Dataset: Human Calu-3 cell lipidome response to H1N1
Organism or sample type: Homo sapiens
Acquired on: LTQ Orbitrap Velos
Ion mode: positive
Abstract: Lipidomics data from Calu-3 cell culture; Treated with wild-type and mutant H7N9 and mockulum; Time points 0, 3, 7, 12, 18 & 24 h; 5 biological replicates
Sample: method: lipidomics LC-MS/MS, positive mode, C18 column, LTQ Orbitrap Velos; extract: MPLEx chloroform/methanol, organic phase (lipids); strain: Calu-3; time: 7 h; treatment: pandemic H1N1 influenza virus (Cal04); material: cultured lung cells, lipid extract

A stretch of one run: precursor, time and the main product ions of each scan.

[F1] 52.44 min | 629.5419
# MZ, I(rel)
93.0688, 44
95.0844, 94
97.1000, 30
107.0842, 41
109.0998, 59
121.0996, 51
123.1153, 32
135.1151, 30
341.3006, 74
629.5411, 100

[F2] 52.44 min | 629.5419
# MZ, I(rel)
267.2248, 2
271.1777, 8
289.2993, 4
339.2704, 10
341.2951, 100
342.2886, 8
343.2246, 4
345.2153, 14
347.3688, 2
555.5376, 3

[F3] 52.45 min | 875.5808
# MZ, I(rel)
353.1158, 12
589.5094, 10
605.2798, 11
613.6941, 15
614.7334, 42
615.6472, 100
690.8080, 49
755.7843, 15
816.6866, 14
857.3861, 27

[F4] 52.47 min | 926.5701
# MZ, I(rel)
283.0679, 13
551.4497, 22
557.3546, 15
644.8503, 24
665.7131, 16
666.6583, 47
670.3736, 14
732.7471, 23
908.8021, 100
909.7512, 44

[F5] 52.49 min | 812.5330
# MZ, I(rel)
184.0040, 38
197.0934, 4
290.1258, 8
488.4057, 6
527.2695, 8
725.3270, 6
753.2758, 6
793.9600, 12
794.6475, 100
796.0632, 4

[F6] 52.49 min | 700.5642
# MZ, I(rel)
146.9797, 14
168.0816, 3
184.0705, 38
252.2646, 10
264.2646, 100
282.2745, 12
337.2676, 4
495.4707, 14
520.5032, 3
641.4422, 15

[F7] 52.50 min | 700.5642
# MZ, I(rel)
184.0817, 4
495.4301, 4
520.6257, 7
538.5773, 2
641.4839, 100
642.5246, 2
682.6025, 13

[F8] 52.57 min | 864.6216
# MZ, I(rel)
540.6502, 100
578.5408, 18
580.2787, 18
608.3644, 19
679.4590, 37
805.8049, 90
833.4850, 21
846.7408, 81
847.6663, 22
864.6152, 84

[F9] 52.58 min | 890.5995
# MZ, I(rel)
184.0073, 87
558.3748, 53
578.5239, 53
634.7990, 84
730.7268, 57
732.6237, 59
769.6373, 60
788.5469, 54
803.4666, 88
872.7106, 100

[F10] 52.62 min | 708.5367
# MZ, I(rel)
124.9982, 2
184.0708, 100
185.0743, 26
186.0750, 12

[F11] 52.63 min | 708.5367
# MZ, I(rel)
183.9930, 100
184.9787, 29
186.0230, 13
690.6914, 3

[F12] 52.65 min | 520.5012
# MZ, I(rel)
252.2653, 14
256.2601, 3
264.2650, 100
282.2753, 20
502.4921, 3
520.5004, 3

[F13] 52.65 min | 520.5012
# MZ, I(rel)
252.2775, 2
264.2670, 100
282.3410, 38
443.5080, 4
479.0998, 4
502.5392, 100

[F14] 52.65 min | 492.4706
# MZ, I(rel)
224.2342, 13
236.2341, 100
252.2652, 11
254.2445, 17
264.2650, 81
282.2752, 14

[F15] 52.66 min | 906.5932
# MZ, I(rel)
184.0705, 100
250.2502, 26
343.8089, 7
392.9031, 6
406.8160, 6
502.0396, 7
573.6995, 6
696.4407, 16
714.4721, 9
885.0844, 6

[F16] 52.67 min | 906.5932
# MZ, I(rel)
488.6574, 12
522.3988, 23
546.4713, 11
744.5935, 66
766.8679, 12
844.8374, 15
846.7395, 37
847.7822, 100
850.7253, 11
860.9625, 26

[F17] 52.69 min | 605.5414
# MZ, I(rel)
95.0843, 49
97.0999, 28
109.0997, 34
111.1153, 11
121.0995, 11
123.1152, 16
135.1149, 13
149.1304, 8
265.2487, 18
605.5419, 100

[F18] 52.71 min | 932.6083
# MZ, I(rel)
287.0490, 36
397.9548, 17
549.4349, 18
564.2931, 18
594.4617, 16
872.5803, 25
874.0728, 33
874.7350, 41
914.5940, 100
915.2950, 51

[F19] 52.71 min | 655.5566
# MZ, I(rel)
91.0531, 48
93.0687, 33
95.0843, 81
105.0685, 45
109.0998, 51
119.0840, 53
123.1152, 26
133.0993, 38
203.1764, 30
655.5562, 100

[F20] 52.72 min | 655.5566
# MZ, I(rel)
201.1703, 12
203.0779, 15
215.1551, 23
267.2357, 17
287.2499, 12
297.2837, 21
315.3404, 14
341.3025, 76
353.2624, 20
371.4005, 100

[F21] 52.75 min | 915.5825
# MZ, I(rel)
104.1055, 5
184.0707, 100
268.7936, 3
297.2546, 6
315.2644, 14
341.3005, 13
371.2902, 21
655.5569, 10
732.5610, 5
915.5800, 4

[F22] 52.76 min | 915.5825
# MZ, I(rel)
371.3534, 10
655.5476, 100
658.4833, 9
660.5536, 11
661.3168, 11
687.7007, 11
732.7102, 55
752.6581, 14
892.6609, 14
897.5697, 32

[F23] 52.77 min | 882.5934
# MZ, I(rel)
183.9574, 100
439.4586, 11
509.7451, 11
699.7607, 12
710.8024, 15
795.5997, 38
821.6489, 14
823.7335, 25
864.7865, 58
876.7198, 11

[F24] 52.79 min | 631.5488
# MZ, I(rel)
93.0686, 58
95.0844, 100
96.0876, 28
97.1000, 29
107.0842, 42
109.0997, 62
121.0996, 47
123.1153, 23
342.3040, 35
343.3073, 28

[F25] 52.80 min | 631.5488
# MZ, I(rel)
206.2363, 7
273.3156, 4
340.0049, 3
341.4113, 61
342.4233, 100
343.2978, 69
346.3894, 3
349.3244, 5
389.3828, 5
507.4743, 3

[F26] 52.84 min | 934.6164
# MZ, I(rel)
287.0066, 29
612.5100, 9
629.5844, 100
666.3611, 7
756.6084, 6
875.7646, 13
889.7026, 8
902.4467, 7
916.6479, 43
917.8715, 6

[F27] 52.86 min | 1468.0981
# MZ, I(rel)
732.6664, 46
733.6287, 94
734.6248, 100
735.6279, 54
736.7037, 26
746.6080, 6
747.6729, 14
748.6255, 13
749.7020, 9
1408.2390, 6

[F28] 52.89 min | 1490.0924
# MZ, I(rel)
732.6197, 98
733.5883, 14
746.6300, 13
756.6157, 14
757.6711, 17
758.6385, 100
772.6132, 14
783.7086, 5
915.6874, 6
1431.0730, 7

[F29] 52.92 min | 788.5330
# MZ, I(rel)
183.9841, 54
428.5034, 10
483.0824, 6
484.5449, 6
603.5824, 47
605.5284, 17
647.5714, 7
729.6270, 100
732.5835, 5
770.6874, 50

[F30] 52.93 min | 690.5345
# MZ, I(rel)
179.2238, 3
184.0512, 100
247.2942, 3
266.2908, 3
337.3976, 8
408.0965, 6
630.4877, 35
631.7615, 25
669.1274, 4
672.6631, 10

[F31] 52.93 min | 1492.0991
# MZ, I(rel)
732.6039, 93
733.5832, 99
734.5844, 22
746.6613, 12
747.5705, 15
758.6124, 89
759.5928, 100
760.5735, 40
772.5896, 11
773.6023, 16

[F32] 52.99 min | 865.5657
# MZ, I(rel)
396.4368, 25
397.3091, 49
506.5097, 16
583.3895, 34
612.1274, 13
648.4578, 25
804.4980, 32
807.3926, 37
847.5403, 25
848.6000, 100

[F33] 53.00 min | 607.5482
# MZ, I(rel)
95.0844, 100
96.0877, 38
97.1000, 40
109.0998, 57
110.1032, 31
111.1154, 20
121.0996, 35
123.1152, 27
135.1150, 31
607.5500, 29

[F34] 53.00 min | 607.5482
# MZ, I(rel)
247.2745, 17
248.2423, 19
249.2925, 17
265.1747, 87
266.2171, 100
267.2648, 59
268.2646, 18
269.2394, 17
323.2613, 21
533.6474, 25

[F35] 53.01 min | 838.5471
# MZ, I(rel)
184.1125, 100
382.2839, 19
544.4041, 23
570.3839, 5
572.7240, 13
620.2075, 7
653.7203, 8
740.4875, 8
778.8538, 17
820.7966, 72

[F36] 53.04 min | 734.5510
# MZ, I(rel)
184.0202, 100
185.0231, 26
186.0144, 12
482.3900, 8

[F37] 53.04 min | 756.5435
# MZ, I(rel)
184.0192, 62
571.5237, 5
572.4974, 13
573.5461, 11
695.5399, 7
696.5311, 100
697.4958, 82

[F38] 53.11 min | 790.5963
# MZ, I(rel)
183.9969, 100
262.2469, 4
524.3925, 8
591.5531, 3
604.7791, 4
605.6383, 30
610.6514, 5
649.6654, 28
731.7872, 7
772.7522, 5

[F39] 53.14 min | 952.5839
# MZ, I(rel)
341.3060, 54
507.2763, 19
710.5127, 20
758.6422, 67
890.1888, 15
892.4921, 15
894.7937, 16
920.8079, 23
934.0466, 21
934.9062, 100

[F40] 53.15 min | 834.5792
# MZ, I(rel)
183.9842, 100
184.9812, 34
186.1298, 9
208.0382, 4
505.3035, 3
627.4594, 2
649.5381, 8
747.6274, 11
775.4176, 27
816.6335, 5

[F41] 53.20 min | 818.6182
# MZ, I(rel)
184.0439, 100
185.1322, 15
605.7249, 13
633.6375, 64
677.6295, 15
759.5514, 64
760.7921, 19
781.5962, 14
800.8468, 55
801.7623, 12

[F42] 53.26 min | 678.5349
# MZ, I(rel)
184.2197, 100
185.1774, 26
366.6974, 11
510.5127, 58
620.5093, 18
661.1932, 71

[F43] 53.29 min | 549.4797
# MZ, I(rel)
95.0844, 100
97.1000, 38
109.0998, 60
111.1154, 22
121.0995, 45
123.1152, 35
135.1149, 45
137.1305, 19
149.1303, 18
549.4798, 57

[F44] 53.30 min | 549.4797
# MZ, I(rel)
135.1316, 56
237.2367, 32
239.2272, 98
247.1119, 29
313.2889, 100
321.3407, 52
475.3429, 24
493.3424, 23
531.4853, 20
532.6573, 23

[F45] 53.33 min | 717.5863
# MZ, I(rel)
184.0606, 100
248.2007, 8
461.7757, 3
549.6877, 29
621.4183, 7
701.4174, 5
707.2096, 10

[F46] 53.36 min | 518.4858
# MZ, I(rel)
250.2500, 13
262.2497, 100
280.2603, 18

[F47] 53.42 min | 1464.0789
# MZ, I(rel)
704.6006, 6
705.6322, 12
706.5950, 23
732.5844, 100
746.6048, 17
758.5780, 37
759.6149, 13
941.6650, 11
942.7015, 7
1405.1572, 6

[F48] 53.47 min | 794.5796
# MZ, I(rel)
184.1497, 100
520.5479, 8
548.6571, 8
592.4368, 8
611.6788, 11
614.7838, 33
632.6766, 8
692.7784, 6
735.3717, 6
776.6648, 24

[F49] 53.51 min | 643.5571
# MZ, I(rel)
91.0531, 25
93.0687, 78
95.0843, 100
97.0999, 30
107.0841, 50
109.0997, 66
121.0995, 52
123.1152, 27
135.1149, 32
643.5556, 64

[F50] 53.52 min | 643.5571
# MZ, I(rel)
159.0657, 7
191.1417, 19
261.1658, 8
267.2294, 17
285.2198, 36
303.2310, 15
323.3573, 8
341.2502, 73
359.2499, 100
569.5807, 8

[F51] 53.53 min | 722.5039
# MZ, I(rel)
93.0687, 4
119.0840, 5
131.0837, 4
146.9796, 10
184.0706, 100
185.0741, 20
186.0750, 6
266.2803, 7
359.2530, 26
364.2563, 10

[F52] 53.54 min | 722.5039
# MZ, I(rel)
183.9942, 24
184.9517, 9
359.2501, 43
361.4359, 4
362.2840, 10
364.2358, 100
597.5419, 10
598.4936, 49
704.5178, 17
705.4299, 4

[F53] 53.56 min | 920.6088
# MZ, I(rel)
580.4774, 58
685.6805, 48
718.8317, 29
737.5164, 98
810.6595, 33
861.7970, 63
862.5380, 36
874.9030, 61
902.7500, 100
903.4838, 30

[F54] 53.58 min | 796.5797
# MZ, I(rel)
184.0528, 21
294.8593, 4
363.3546, 7
528.6737, 4
613.3647, 14
662.9637, 3
708.9126, 5
737.5483, 100

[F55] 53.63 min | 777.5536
# MZ, I(rel)
124.9985, 3
131.0309, 2
184.0704, 100
185.0744, 15
257.1110, 3
361.3119, 3
402.0483, 2
408.7836, 2
478.3218, 6
502.3209, 15

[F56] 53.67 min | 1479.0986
# MZ, I(rel)
720.5991, 94
721.5995, 80
722.5901, 19
735.7029, 11
758.5834, 88
759.6156, 100
760.6985, 26
772.6039, 11
773.6890, 13
1420.0343, 9

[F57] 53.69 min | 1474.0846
# MZ, I(rel)
714.5453, 21
715.5868, 20
716.6599, 100
730.6285, 11
732.5702, 8
742.6620, 14
758.5801, 85
759.6360, 28
772.7047, 8
941.6951, 10

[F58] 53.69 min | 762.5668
# MZ, I(rel)
124.9981, 5
184.0706, 100
185.0742, 19
186.0749, 18
187.0787, 5

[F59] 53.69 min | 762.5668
# MZ, I(rel)
183.9892, 100
184.9706, 19
186.0411, 29
187.0705, 5
577.6244, 28
621.6393, 4
703.5906, 6
744.6967, 16

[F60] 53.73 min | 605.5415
# MZ, I(rel)
95.0843, 52
97.0999, 27
109.0997, 33
111.1153, 14
121.0995, 14
123.1152, 16
135.1149, 14
265.2487, 18
267.2642, 9
605.5414, 100

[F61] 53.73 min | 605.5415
# MZ, I(rel)
137.0392, 7
165.0527, 10
247.1629, 23
249.2692, 11
265.2003, 100
267.2076, 41
321.3304, 45
341.3085, 17
531.5012, 27
575.4073, 10

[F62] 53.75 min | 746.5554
# MZ, I(rel)
184.1277, 100
317.3397, 3
461.2958, 10
537.3087, 13
611.0376, 8
619.0517, 7
621.7979, 10
622.5276, 23
699.8674, 4

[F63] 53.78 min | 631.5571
# MZ, I(rel)
95.0843, 61
97.0999, 20
109.0997, 42
111.1153, 9
121.0994, 20
123.1151, 23
135.1149, 13
137.1305, 10
291.2636, 10
631.5561, 100

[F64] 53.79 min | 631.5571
# MZ, I(rel)
177.1049, 15
249.2155, 16
265.2657, 16
267.2881, 33
273.2959, 34
291.2254, 60
341.2772, 34
347.3844, 100
557.5511, 35
575.6877, 13

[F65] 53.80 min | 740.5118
# MZ, I(rel)
95.0845, 4
119.0841, 3
184.0709, 49
203.1766, 7
239.2336, 4
269.2229, 3
313.2698, 48
330.2750, 4
367.2799, 3
599.4951, 100

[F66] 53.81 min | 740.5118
# MZ, I(rel)
184.0104, 100
291.3553, 7
303.3595, 11
475.6695, 7
484.3788, 7
642.5339, 7
680.5867, 33
681.6873, 29
696.6813, 34
717.2280, 7

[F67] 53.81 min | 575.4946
# MZ, I(rel)
93.0687, 40
95.0844, 100
97.1000, 50
107.0841, 32
109.0998, 57
111.1154, 24
121.0995, 86
123.1152, 26
135.1149, 75
149.1303, 28

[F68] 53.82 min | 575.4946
# MZ, I(rel)
123.0897, 38
135.0600, 47
163.1273, 39
189.2309, 49
223.2579, 40
237.2283, 96
311.2419, 39
313.2450, 100
319.2718, 59
501.5982, 91

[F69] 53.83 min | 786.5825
# MZ, I(rel)
183.9628, 100
185.0055, 28
185.9977, 11
601.5509, 2
645.5677, 3
727.6002, 3

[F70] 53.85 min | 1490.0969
# MZ, I(rel)
730.7131, 3
731.6110, 3
732.6127, 99
746.6592, 16
758.6067, 100
759.6827, 4
772.6566, 15
915.7461, 5
941.7649, 5
1431.1442, 7

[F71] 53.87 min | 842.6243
# MZ, I(rel)
183.9688, 100
397.2855, 7
503.3011, 12
566.6776, 7
600.2234, 6
782.5945, 28
783.5891, 10
824.7668, 18
825.5521, 5
826.4963, 7

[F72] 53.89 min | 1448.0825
# MZ, I(rel)
690.5433, 73
704.5475, 12
758.5734, 100
772.6572, 16
873.6998, 4
941.6636, 9
1389.0251, 6

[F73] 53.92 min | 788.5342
# MZ, I(rel)
184.0244, 14
185.0817, 2
186.0788, 3
603.5563, 100
690.5823, 2
729.5891, 45

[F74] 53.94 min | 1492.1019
# MZ, I(rel)
732.6053, 82
733.5988, 85
734.6011, 10
746.6196, 11
747.5980, 11
758.5903, 89
759.6146, 100
760.6720, 13
772.6134, 13
773.6410, 18

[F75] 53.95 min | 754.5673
# MZ, I(rel)
184.0160, 100
415.9452, 4
468.7827, 7
500.2859, 8
571.5497, 10
631.6868, 12
695.4878, 21
699.4503, 5
711.7288, 9
748.6222, 5

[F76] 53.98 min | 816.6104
# MZ, I(rel)
184.0447, 37
289.2780, 13
630.2289, 4
675.6086, 34
676.3599, 6
718.5359, 15
729.6351, 3
757.6475, 100
759.2534, 9
798.6606, 19

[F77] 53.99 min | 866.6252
# MZ, I(rel)
184.0367, 18
576.6196, 8
584.3328, 9
648.3292, 21
681.7091, 15
683.6262, 27
806.6600, 45
807.6362, 100
830.6138, 9
848.6160, 18

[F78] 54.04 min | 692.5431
# MZ, I(rel)
183.9914, 100
184.9953, 19
186.0796, 8
252.3181, 6
451.3571, 4
482.4065, 4
674.6622, 3

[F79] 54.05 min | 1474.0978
# MZ, I(rel)
690.6046, 65
691.5862, 71
692.5948, 19
716.6189, 13
717.6478, 15
784.6443, 81
785.6437, 100
786.6111, 24
798.6461, 13
799.6501, 16

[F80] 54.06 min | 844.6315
# MZ, I(rel)
183.9774, 100
184.9491, 19
186.1091, 9
637.6353, 19
659.6338, 98
661.5817, 9
757.5393, 7
785.7209, 16
786.6472, 30
826.6823, 36

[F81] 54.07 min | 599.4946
# MZ, I(rel)
91.0531, 29
93.0687, 18
95.0844, 52
105.0686, 25
109.0999, 28
119.0840, 32
133.0994, 24
203.1765, 23
313.2696, 100
599.4933, 24

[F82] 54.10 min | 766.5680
# MZ, I(rel)
184.0544, 100
625.6217, 22
668.7113, 10
707.6296, 9
723.6219, 3

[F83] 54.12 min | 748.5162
# MZ, I(rel)
184.0040, 100
185.0212, 18
359.3657, 8
388.3238, 9
390.3058, 50
602.7220, 2
623.5354, 41
624.5750, 52
730.6047, 11

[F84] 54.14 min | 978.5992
# MZ, I(rel)
591.3907, 22
605.8433, 61
610.3013, 42
738.6753, 37
784.6381, 48
807.7277, 34
884.3529, 59
918.7433, 100
959.7220, 65
969.2802, 72

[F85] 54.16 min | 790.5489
# MZ, I(rel)
184.0188, 14
605.5721, 100
649.5511, 79
731.5446, 7

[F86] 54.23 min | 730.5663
# MZ, I(rel)
184.0035, 100
292.2749, 12
468.4340, 4
476.3794, 3
494.7569, 4
547.4886, 3
584.6273, 6
606.3433, 3
671.7161, 5
711.7394, 4

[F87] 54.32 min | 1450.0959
# MZ, I(rel)
690.6135, 41
691.6159, 38
692.6271, 78
704.7042, 8
706.6241, 10
758.6464, 100
759.6061, 50
760.6428, 15
772.6199, 18
941.7251, 8

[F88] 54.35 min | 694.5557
# MZ, I(rel)
124.9982, 2
184.0707, 100
185.0742, 27
186.0749, 12

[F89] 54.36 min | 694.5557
# MZ, I(rel)
184.0143, 100
185.0120, 34
186.0334, 17

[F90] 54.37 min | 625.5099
# MZ, I(rel)
91.0531, 78
93.0687, 63
95.0844, 100
105.0686, 56
107.0842, 41
109.0998, 51
119.0840, 63
121.0996, 62
133.0994, 45
339.2848, 41

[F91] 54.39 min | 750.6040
# MZ, I(rel)
124.9984, 2
184.0706, 100
185.0741, 33
186.0749, 32
187.0785, 7

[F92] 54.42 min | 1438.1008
# MZ, I(rel)
690.6134, 10
691.6792, 11
692.6195, 100
706.6312, 10
746.6022, 81
747.5999, 15
760.6260, 15
875.7213, 3
929.7095, 11
1379.0901, 5

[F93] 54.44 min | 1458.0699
# MZ, I(rel)
692.7029, 56
706.6119, 14
716.7108, 12
742.6898, 26
766.5898, 100
767.7867, 7
768.6742, 13
780.8010, 11
875.8370, 9
899.7441, 8

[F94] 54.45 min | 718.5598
# MZ, I(rel)
184.0507, 100
185.1133, 8
210.0340, 5
278.2256, 3
280.3433, 6
377.3683, 5
378.2405, 3
396.3386, 3
452.4378, 5
700.6089, 4

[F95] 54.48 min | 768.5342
# MZ, I(rel)
184.0487, 10
585.5169, 7
625.5834, 9
626.6520, 13
627.5924, 100
709.5172, 44

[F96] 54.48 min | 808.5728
# MZ, I(rel)
184.0121, 100
505.5554, 5
544.1362, 5
625.7083, 10
627.5708, 7
628.6307, 9
646.8857, 16
748.6416, 5
749.5190, 37
791.6798, 5

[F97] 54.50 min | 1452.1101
# MZ, I(rel)
692.6705, 100
693.6494, 100
694.6426, 18
706.6844, 12
758.6696, 64
759.6663, 79
760.6553, 20
772.6960, 15
773.6582, 15
942.7202, 12

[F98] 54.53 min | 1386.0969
# MZ, I(rel)
692.6030, 69
693.6044, 100
694.5997, 41
706.6093, 11
707.6493, 16
708.6262, 6
875.7069, 5
876.6406, 9
877.6547, 5
1327.1100, 3

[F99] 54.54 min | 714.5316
# MZ, I(rel)
146.9799, 22
184.0709, 11
509.4861, 38
531.4675, 11
655.4584, 100
714.5315, 28

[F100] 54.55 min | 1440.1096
# MZ, I(rel)
692.6022, 94
693.6089, 100
694.6185, 19
707.6316, 10
746.6360, 62
747.6271, 74
748.6381, 17
760.6334, 13
761.6453, 16
930.6628, 13

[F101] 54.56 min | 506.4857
# MZ, I(rel)
238.2498, 14
250.2496, 100
252.2652, 3
264.2650, 17
268.2599, 16
282.2750, 2

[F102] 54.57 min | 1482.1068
# MZ, I(rel)
692.5770, 100
693.5795, 25
706.6146, 11
790.5863, 83
791.5798, 27
804.6202, 15
805.7245, 6
875.7257, 5
973.6799, 10
1423.1263, 4

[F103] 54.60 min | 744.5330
# MZ, I(rel)
184.0706, 100
185.0742, 12
186.0749, 3
602.5140, 2
603.5171, 13

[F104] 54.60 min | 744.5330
# MZ, I(rel)
183.9900, 45
185.0128, 5
601.5416, 7
602.5830, 22
603.5486, 100
604.1667, 3
684.5627, 2

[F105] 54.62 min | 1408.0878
# MZ, I(rel)
690.6254, 2
692.6176, 100
706.6651, 10
716.5895, 72
717.5956, 3
730.6612, 12
875.6730, 5
899.6592, 10
1349.1414, 4

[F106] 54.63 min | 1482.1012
# MZ, I(rel)
692.5789, 100
693.6343, 5
695.7032, 3
706.6621, 12
790.6223, 83
791.6189, 6
804.5913, 14
875.5945, 6
973.6757, 11
1423.1903, 5

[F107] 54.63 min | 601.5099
# MZ, I(rel)
93.0688, 29
95.0845, 100
97.1001, 30
107.0843, 26
109.0999, 62
121.0997, 51
123.1153, 35
135.1151, 44
149.1305, 22
601.5112, 50

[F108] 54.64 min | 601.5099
# MZ, I(rel)
163.1235, 21
247.3044, 20
263.2091, 64
264.1917, 34
265.1950, 100
266.2669, 57
319.2474, 95
320.2107, 35
321.2871, 24
528.5665, 43

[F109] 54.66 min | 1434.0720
# MZ, I(rel)
692.5831, 87
693.6846, 5
706.6721, 10
716.6439, 15
717.6635, 18
718.6951, 16
742.5921, 100
743.5557, 5
756.6996, 14
925.6665, 10

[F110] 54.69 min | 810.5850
# MZ, I(rel)
184.0424, 100
548.4297, 8
627.5132, 9
628.6754, 6
630.6980, 58
632.8159, 13
648.7010, 29
712.3640, 7
751.7803, 16
794.8181, 7

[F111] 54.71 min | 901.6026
# MZ, I(rel)
198.9368, 14
282.9291, 14
488.2144, 14
495.5745, 17
641.7975, 100
786.7321, 14
794.9812, 25
841.5184, 22
843.6477, 13
883.9197, 45

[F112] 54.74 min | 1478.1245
# MZ, I(rel)
692.6421, 91
693.6172, 100
694.6287, 19
706.6661, 12
784.6603, 63
785.6586, 85
786.6602, 21
798.6614, 12
799.6962, 18
968.7180, 14

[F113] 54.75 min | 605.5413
# MZ, I(rel)
135.0712, 8
137.1588, 6
149.0827, 6
247.2349, 20
249.2848, 6
265.2268, 100
267.2469, 35
321.2562, 17
341.3172, 6
531.5441, 19

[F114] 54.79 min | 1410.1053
# MZ, I(rel)
692.6366, 100
693.6024, 59
694.5930, 11
706.5604, 15
716.5968, 33
717.6079, 40
718.5952, 58
730.6510, 7
731.6119, 7
732.6224, 7

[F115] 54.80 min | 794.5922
# MZ, I(rel)
183.9941, 70
184.9732, 20
186.0058, 9
611.5130, 19
652.6352, 2
653.6737, 17
735.5308, 100

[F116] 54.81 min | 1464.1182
# MZ, I(rel)
692.6312, 100
706.6674, 13
716.5977, 13
717.6161, 15
718.6424, 31
746.5942, 32
747.6035, 16
772.6395, 77
786.6105, 14
955.7119, 11

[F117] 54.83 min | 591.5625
# MZ, I(rel)
141.0751, 18
155.1302, 20
233.2240, 25
251.1750, 18
253.2813, 45
265.1879, 52
291.3105, 41
309.2838, 100
323.2895, 45
573.5118, 32

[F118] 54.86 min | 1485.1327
# MZ, I(rel)
692.6390, 69
693.6264, 22
706.6517, 10
792.6370, 100
793.6245, 38
806.6425, 13
807.6746, 5
875.6519, 5
975.6639, 8
1426.2198, 4
